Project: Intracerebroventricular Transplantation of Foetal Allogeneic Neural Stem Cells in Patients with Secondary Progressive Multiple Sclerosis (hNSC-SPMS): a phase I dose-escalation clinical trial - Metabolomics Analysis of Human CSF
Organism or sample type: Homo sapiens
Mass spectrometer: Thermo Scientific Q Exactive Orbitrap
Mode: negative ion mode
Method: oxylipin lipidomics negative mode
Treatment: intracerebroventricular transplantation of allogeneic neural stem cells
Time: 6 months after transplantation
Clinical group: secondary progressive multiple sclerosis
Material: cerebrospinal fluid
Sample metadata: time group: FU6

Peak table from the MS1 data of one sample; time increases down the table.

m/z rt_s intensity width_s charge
233.0928 411 2.1e4 8 -
162.0188 411 2.5e4 11 -
190.0866 411 2.3e4 6 -
151.0613 411 3.1e4 48 -
136.0757 412 2.1e4 6 -
256.1303 412 2.4e4 5 -
265.1559 413 2.6e4 9 -
191.0568 413 2.2e4 6 -
262.1198 413 2.1e4 8 -
191.0191 413 2.3e4 6 -
278.1511 413 2.2e4 4 -
224.1035 413 2.2e4 4 -
185.0713 415 3.0e4 60 -
233.1293 415 2.5e4 8 -
252.1353 415 2.3e4 5 -
166.0693 415 2.2e4 12 -
340.2035 415 2.0e4 3 -
263.1403 416 2.2e4 2 -
193.0725 417 2.1e4 4 -
